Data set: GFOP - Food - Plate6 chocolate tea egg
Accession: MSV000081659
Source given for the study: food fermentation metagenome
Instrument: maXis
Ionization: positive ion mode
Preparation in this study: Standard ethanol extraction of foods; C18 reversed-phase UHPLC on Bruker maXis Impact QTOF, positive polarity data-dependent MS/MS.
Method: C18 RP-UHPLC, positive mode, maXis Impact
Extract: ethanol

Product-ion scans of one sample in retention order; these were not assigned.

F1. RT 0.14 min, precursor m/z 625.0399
tall at m/z 622.0291.
medium at m/z 623.0318.
short at m/z 540.0057, 477.9896, 558.0165, 475.9934, 393.9719, 455.9866, 541.0084, 413.9769.

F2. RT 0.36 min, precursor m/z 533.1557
tall at m/z 362.0973.
medium at m/z 353.0927, 272.0660, 281.0721, 263.0609, 191.0388, 200.0439.
short at m/z 344.0869, 279.0380, 321.0487.

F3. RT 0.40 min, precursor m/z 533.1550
tall at m/z 362.0973.
medium at m/z 272.0655, 353.0925, 200.0441, 191.0392, 281.0716.
short at m/z 263.0596, 344.0872, 195.0875, 279.0413.

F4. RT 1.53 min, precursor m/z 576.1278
tall at m/z 415.0803, 254.0328.
medium at m/z 397.0705, 236.0225, 272.0435, 210.0444, 416.0823, 345.1119, 327.1023, 228.0525.

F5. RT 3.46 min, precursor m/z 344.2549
tall at m/z 86.0973, 199.1796.
medium at m/z 231.1715.
short at m/z 227.1776, 87.1004, 200.1848, 232.1727, 211.1490.

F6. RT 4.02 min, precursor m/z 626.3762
tall at m/z 623.0314.
medium at m/z 624.0337.
short at m/z 129.1020, 230.1492, 541.0085, 329.2180, 626.3754, 256.1680, 622.0300, 478.9930.

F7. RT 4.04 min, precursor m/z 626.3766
tall at m/z 623.0314.
medium at m/z 624.0333.
short at m/z 129.1023, 541.0088, 329.2182, 230.1498, 559.0183, 622.0269, 478.9917, 369.2522.

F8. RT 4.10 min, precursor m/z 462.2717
tall at m/z 136.0755, 233.1292, 235.1434, 405.7303, 261.1220.
medium at m/z 70.0658, 406.2322, 86.0976, 437.2517, 434.2386.

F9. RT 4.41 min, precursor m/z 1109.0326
tall at m/z 415.2340, 1109.0334.
medium at m/z 212.1032, 950.9570, 951.4602, 416.2383, 211.1444, 951.9610, 183.1493.
short at m/z 422.2383.

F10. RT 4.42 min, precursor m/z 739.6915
tall at m/z 188.0699, 212.1014, 205.0961.
medium at m/z 183.1496, 415.2380, 159.0933, 203.0684, 211.1451, 189.0729, 146.0587.

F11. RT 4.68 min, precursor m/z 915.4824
tall at m/z 300.1924.
medium at m/z 211.1431, 157.1349, 185.1295, 183.1482, 301.1947.
short at m/z 413.2408, 203.1378, 86.0973, 298.2135.

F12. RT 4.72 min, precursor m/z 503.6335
tall at m/z 136.0759.
medium at m/z 249.1587, 193.0978.
short at m/z 221.0897, 137.0793, 253.1638, 147.1118, 334.1763, 277.1589, 91.0532.

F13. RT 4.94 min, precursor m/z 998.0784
tall at m/z 998.0770, 405.2137, 534.2556.
medium at m/z 258.1085, 441.3075, 249.1602, 843.4603, 277.1552.
short at m/z 535.2584, 882.9961.

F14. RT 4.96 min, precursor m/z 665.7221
tall at m/z 622.0287.
medium at m/z 136.0753, 249.1594, 231.1710, 405.2143, 86.0975, 292.1306, 258.1082, 169.1355, 534.2590.

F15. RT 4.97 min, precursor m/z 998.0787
tall at m/z 998.0755, 405.2145, 534.2570.
medium at m/z 258.1086, 441.3062, 249.1604, 843.4563, 277.1548, 535.2610, 421.1678.

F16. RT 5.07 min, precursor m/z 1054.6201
tall at m/z 1054.6200, 647.3405.
medium at m/z 292.1286, 227.1759, 421.1718, 441.3080, 136.0751, 518.2966, 648.3429, 199.1814.

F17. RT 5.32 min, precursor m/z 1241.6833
tall at m/z 1131.5759, 441.3083, 864.4484, 1151.6958, 730.9528, 1241.6820, 1131.0764, 864.9508, 920.9924, 734.3752.

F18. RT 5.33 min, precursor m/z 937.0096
tall at m/z 233.1292, 143.1178, 171.1116, 231.1706.
medium at m/z 261.1231, 613.8032, 649.3170, 86.0977, 649.8276, 211.1436.

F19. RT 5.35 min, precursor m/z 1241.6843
tall at m/z 1151.6915, 441.3083, 1131.5787, 730.9526, 864.4537, 649.3230, 807.9105, 921.4977, 864.9529, 1131.0724.

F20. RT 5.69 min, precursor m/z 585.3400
tall at m/z 216.1237.
medium at m/z 123.1171, 585.3378, 371.2205, 558.0136, 202.1057.
short at m/z 242.1431, 159.0639, 324.2154, 298.2045.

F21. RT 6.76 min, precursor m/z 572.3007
tall at m/z 313.2737.
medium at m/z 387.2873.
short at m/z 314.2802, 155.0105, 388.2897, 239.2399, 513.1481, 473.2025.

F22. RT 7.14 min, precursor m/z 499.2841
tall at m/z 459.2479.
medium at m/z 339.2865.
short at m/z 195.0019, 441.2404, 184.0715, 460.2551, 475.2070, 379.2803, 120.9661, 497.3384.

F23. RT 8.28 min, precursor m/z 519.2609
tall at m/z 519.2631.
medium at m/z 363.1712.
short at m/z 307.1106, 308.1112, 364.1778, 419.2303, 251.0441, 252.0551, 420.2383, 365.1726.

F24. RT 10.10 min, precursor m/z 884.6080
tall at m/z 884.6072.
short at m/z 365.1068.

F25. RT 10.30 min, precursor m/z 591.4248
tall at m/z 591.4238.
medium at m/z 365.1057, 503.3692.
short at m/z 293.2098, 419.2803, 321.2355, 481.3845, 299.2227, 447.3100, 271.1877.

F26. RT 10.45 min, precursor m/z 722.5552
tall at m/z 722.5554.
short at m/z 184.0728, 719.4969, 585.4901, 479.3742.

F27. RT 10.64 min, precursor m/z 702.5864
tall at m/z 522.5262, 284.2948.
medium at m/z 184.0727, 540.5359, 365.1098, 523.5262, 256.2650, 266.2842, 302.3047.
short at m/z 541.5430.

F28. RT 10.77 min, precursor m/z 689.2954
tall at m/z 521.3840.
medium at m/z 522.3839, 547.4698.
short at m/z 548.4755, 195.0881, 383.3199, 523.3828, 405.2948, 355.2855, 299.2189.

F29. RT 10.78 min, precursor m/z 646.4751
tall at m/z 646.4749.
medium at m/z 319.2246, 293.2065, 529.3880, 557.4200, 327.2540, 473.3265.
short at m/z 419.2689, 643.4494, 507.4039.

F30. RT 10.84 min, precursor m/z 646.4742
tall at m/z 646.4738.
medium at m/z 319.2258, 557.4187, 445.2942, 327.2524.
short at m/z 320.2306, 558.4148, 183.1749, 535.4432, 529.3934.

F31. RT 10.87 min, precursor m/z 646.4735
tall at m/z 646.4734.
medium at m/z 319.2244, 353.2674, 557.4177, 327.2542.
short at m/z 585.4463, 445.2870, 558.4200, 321.2416, 643.4475.

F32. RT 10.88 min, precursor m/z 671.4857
tall at m/z 671.4877.
medium at m/z 319.2248.
short at m/z 507.4023, 583.4291, 445.2831, 353.2645, 669.4691, 149.1341, 184.0716, 109.1017.

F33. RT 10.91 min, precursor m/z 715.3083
tall at m/z 547.3967.
medium at m/z 548.4023, 195.0871, 573.4868.
short at m/z 713.4965, 575.5004, 243.1577, 355.2874, 549.4037, 297.2067.

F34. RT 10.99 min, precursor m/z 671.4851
tall at m/z 671.4863.
medium at m/z 317.2078.
short at m/z 583.4301, 355.2847, 472.3158, 291.1909, 471.3072, 319.2288, 383.3042, 318.2124.

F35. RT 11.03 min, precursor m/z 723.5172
tall at m/z 723.5173.
short at m/z 319.2275, 720.5441, 635.4730, 405.2960, 721.5165, 721.5559, 445.2876, 447.3121, 320.2277.

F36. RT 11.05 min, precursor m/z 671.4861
tall at m/z 671.4860.
medium at m/z 317.2089.
short at m/z 583.4355, 443.2792, 584.4368, 355.2891, 318.2113, 444.2866, 356.2877, 585.4551.

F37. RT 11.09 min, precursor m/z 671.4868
tall at m/z 671.4851.
medium at m/z 629.3776.
short at m/z 317.2052, 630.3658, 629.3344, 355.2775, 583.4255, 289.1729, 337.2749, 585.4498.

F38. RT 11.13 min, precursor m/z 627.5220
tall at m/z 624.0342, 355.2848, 327.2515.
medium at m/z 521.4561, 381.3009, 397.2931, 537.4496, 382.3061, 625.0370, 522.4545.

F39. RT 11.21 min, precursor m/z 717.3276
tall at m/z 549.4125.
medium at m/z 550.4140.
short at m/z 195.0869, 551.4189, 573.4809, 383.3159, 299.2231, 574.4894, 433.3268, 321.2058.

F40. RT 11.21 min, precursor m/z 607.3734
tall at m/z 549.4125.
medium at m/z 550.4175, 80.9489.
short at m/z 411.3452, 383.3163, 327.2504, 82.9458.

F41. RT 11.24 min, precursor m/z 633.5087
tall at m/z 633.5064.
medium at m/z 321.2400.
short at m/z 377.2688, 322.2464, 313.2733, 549.4075.

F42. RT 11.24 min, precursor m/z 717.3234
tall at m/z 549.4125.
medium at m/z 550.4144.
short at m/z 573.4869, 195.0878, 715.5178, 433.3280, 411.3443, 271.1886, 549.3217, 551.4183.

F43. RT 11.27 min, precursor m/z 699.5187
tall at m/z 699.5161.
short at m/z 293.2028, 611.4608, 317.2087, 407.3073, 645.3666, 697.5006, 419.2759, 612.4662, 319.2137.

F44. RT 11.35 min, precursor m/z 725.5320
tall at m/z 725.5316.
medium at m/z 319.2210.
short at m/z 637.4821, 445.2924, 407.3152, 446.2921, 615.4841, 723.5058.

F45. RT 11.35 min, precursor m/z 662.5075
tall at m/z 662.5071.
medium at m/z 573.4459, 293.2096, 601.4442, 659.5266.
short at m/z 660.5143, 307.2202, 575.4604, 321.2411, 279.1913.

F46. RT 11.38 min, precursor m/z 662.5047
tall at m/z 662.5013.
medium at m/z 293.2103, 573.4445, 419.2762, 659.5193.
short at m/z 601.4437, 574.4485, 660.5281, 369.3025, 321.2398.

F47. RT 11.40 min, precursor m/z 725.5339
tall at m/z 725.5339.
short at m/z 319.2271, 445.2917, 723.5143, 637.4825, 320.2304, 321.2353, 423.3069, 407.3195, 638.4749.

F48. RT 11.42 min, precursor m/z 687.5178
tall at m/z 687.5175.
short at m/z 319.2243, 599.4684, 293.2083, 369.2990, 600.4703, 685.4302, 577.4799, 445.2896, 685.4730.

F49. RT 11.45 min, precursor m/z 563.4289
tall at m/z 563.4277.
medium at m/z 561.4507.
short at m/z 299.2206, 561.3921, 453.3947, 425.3625, 397.3364, 313.2401, 454.4053, 475.3705.

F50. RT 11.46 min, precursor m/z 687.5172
tall at m/z 687.5170.
short at m/z 627.4605, 599.4596, 319.2217, 685.5007, 685.4302, 369.3000, 561.4551, 445.2950, 562.4382.

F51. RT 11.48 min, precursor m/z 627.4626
tall at m/z 627.4587.
medium at m/z 624.0344.
short at m/z 517.4197, 327.2505, 405.3048, 563.4273, 539.4162, 349.2339, 350.2317, 518.4305.

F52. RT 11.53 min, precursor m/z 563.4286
tall at m/z 563.4266.
medium at m/z 453.3939.
short at m/z 299.2230, 561.3942, 475.3783, 321.2044, 369.3009, 155.1399, 95.0852, 115.9645.

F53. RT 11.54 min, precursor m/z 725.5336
tall at m/z 725.5328.
medium at m/z 317.2085.
short at m/z 443.2737, 685.4348, 409.3332, 563.4303, 445.2905, 318.2117, 637.4688, 410.3314.

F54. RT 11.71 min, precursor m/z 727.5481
tall at m/z 727.5468.
short at m/z 321.2390, 725.5138, 319.2304, 447.3081, 473.3262, 409.3397, 685.4341, 611.4645, 407.3164.

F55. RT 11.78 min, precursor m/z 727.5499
tall at m/z 685.4365.
medium at m/z 686.4401, 727.5487.
short at m/z 687.4425, 319.2242, 445.2924, 688.4459, 639.4946.

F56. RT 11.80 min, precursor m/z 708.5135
tall at m/z 607.3921, 663.4549, 551.3293, 495.2668.
medium at m/z 664.4600, 608.3943, 552.3324, 496.2715.
short at m/z 439.2058, 665.4606.

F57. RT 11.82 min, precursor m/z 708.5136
tall at m/z 551.3294, 607.3931, 663.4523, 495.2668.
medium at m/z 608.3937, 664.4603, 552.3352, 496.2693.
short at m/z 705.5584, 609.4032.

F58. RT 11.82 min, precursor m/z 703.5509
tall at m/z 701.5330, 703.5469.
medium at m/z 319.2246.
short at m/z 551.3296, 663.4540, 445.2936, 607.3922, 495.2658, 409.3344, 613.4803.

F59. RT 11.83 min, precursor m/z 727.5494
tall at m/z 685.4370, 727.5499.
medium at m/z 686.4390.
short at m/z 319.2239, 687.4355, 445.2889, 639.4967, 409.3372, 641.5101, 321.2417.

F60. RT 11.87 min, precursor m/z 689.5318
tall at m/z 689.5321.
medium at m/z 686.4485, 686.7869, 686.1179.
short at m/z 687.1260, 687.4578, 321.2404, 601.4859, 687.5334, 293.2178.

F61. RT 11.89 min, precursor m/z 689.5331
tall at m/z 689.5330.
medium at m/z 686.4489, 686.7883, 686.1125, 687.1270, 687.4523, 629.4703.
short at m/z 293.2093, 321.2467, 601.4910.

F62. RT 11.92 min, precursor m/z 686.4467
tall at m/z 686.4509.
medium at m/z 629.4819.
short at m/z 293.2060, 369.3006, 397.3319, 671.1000, 321.2450, 684.4352.

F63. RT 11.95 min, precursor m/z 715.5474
tall at m/z 715.5480.
medium at m/z 649.5040.
short at m/z 319.2262, 650.5065, 627.4940, 517.4162, 655.4810, 599.4518, 307.2255, 656.4886.

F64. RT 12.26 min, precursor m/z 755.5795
tall at m/z 755.5795.
medium at m/z 319.2255.
short at m/z 321.2410, 437.3598, 473.3289, 639.4965, 320.2262, 753.5674.

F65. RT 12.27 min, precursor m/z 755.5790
tall at m/z 755.5807.
medium at m/z 319.2260.
short at m/z 639.4957, 473.3228, 320.2264, 437.3621, 640.5050, 753.5659, 611.4701, 583.4376.

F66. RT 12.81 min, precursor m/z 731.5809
tall at m/z 731.5812.
short at m/z 321.2393, 475.3409, 615.5001, 293.2112, 729.5767, 476.3456, 616.5016, 559.4365, 439.3791.

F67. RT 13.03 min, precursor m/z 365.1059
tall at m/z 365.1057.
short at m/z 347.0968.

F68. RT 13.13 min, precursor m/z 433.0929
tall at m/z 365.1050.
medium at m/z 158.9642, 90.9768, 366.1104.
short at m/z 226.9514, 184.8884, 177.0125, 267.0453, 252.8745, 367.1095.

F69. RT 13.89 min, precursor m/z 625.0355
tall at m/z 622.0289.
medium at m/z 623.0322.
short at m/z 540.0065, 477.9893, 558.0164, 475.9937, 393.9708, 455.9873, 415.9712, 413.9773.

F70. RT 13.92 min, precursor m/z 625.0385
tall at m/z 622.0295.
medium at m/z 623.0320.
short at m/z 540.0063, 477.9897, 558.0163, 475.9940, 393.9718, 455.9869, 541.0082, 415.9724.
